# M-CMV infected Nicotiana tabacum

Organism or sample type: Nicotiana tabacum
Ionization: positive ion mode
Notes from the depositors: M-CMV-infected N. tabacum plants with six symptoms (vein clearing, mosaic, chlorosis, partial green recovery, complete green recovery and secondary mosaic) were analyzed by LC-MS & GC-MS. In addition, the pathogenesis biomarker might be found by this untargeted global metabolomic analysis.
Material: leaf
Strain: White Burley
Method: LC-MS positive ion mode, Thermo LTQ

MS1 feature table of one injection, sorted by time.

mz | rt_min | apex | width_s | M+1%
826.6 | 5.84 | 3.0e4 | 10 | -
977.8 | 5.84 | 2.7e4 | 3 | 54
829.8 | 5.84 | 1.8e4 | 7 | -
914.9 | 5.84 | 1.4e4 | 5 | -
819.8 | 5.84 | 1.3e4 | 4 | -
996.9 | 5.84 | 1.1e4 | 10 | -
825.9 | 5.85 | 1.9e4 | 3 | -
844.1 | 5.85 | 1.3e4 | 8 | -
856.8 | 5.85 | 1.2e4 | 5 | -
983.1 | 5.85 | 1.1e4 | 2 | -
795.7 | 5.85 | 1.1e4 | 7 | -
244.2 | 5.85 | 2.8e4 | 2 | -
764.9 | 5.85 | 2.3e4 | 4 | 67
714.7 | 5.85 | 2.0e4 | 4 | -
792.0 | 5.85 | 1.6e4 | 4 | -
742.6 | 5.85 | 1.6e4 | 4 | 62
365.4 | 5.85 | 1.3e4 | 4 | 27
729.7 | 5.85 | 1.3e4 | 3 | -
364.4 | 5.85 | 1.2e4 | 3 | -
946.9 | 5.85 | 1.0e4 | 5 | -
840.9 | 5.85 | 9.2e3 | 5 | -
936.5 | 5.86 | 5.0e4 | 6 | 61
774.6 | 5.86 | 4.4e4 | 3 | -
360.3 | 5.86 | 3.4e4 | 3 | 37
611.7 | 5.86 | 1.8e4 | 2 | -
440.4 | 5.86 | 1.7e4 | 2 | -
905.5 | 5.86 | 1.6e4 | 4 | -
628.7 | 5.86 | 9.4e3 | 10 | -
925.8 | 5.87 | 2.1e4 | 5 | -
902.8 | 5.87 | 1.8e4 | 4 | -
295.0 | 5.87 | 1.8e4 | 12 | -
671.8 | 5.87 | 1.1e4 | 2 | 57
322.4 | 5.88 | 4.9e4 | 2 | -
621.6 | 5.88 | 2.5e4 | 3 | 59
773.7 | 5.88 | 2.3e4 | 4 | -
810.5 | 5.88 | 1.5e4 | 5 | -
612.6 | 5.88 | 1.4e4 | 4 | -
846.7 | 5.88 | 1.1e4 | 10 | -
518.5 | 5.88 | 1.0e4 | 3 | -
951.9 | 5.88 | 2.9e4 | 4 | -
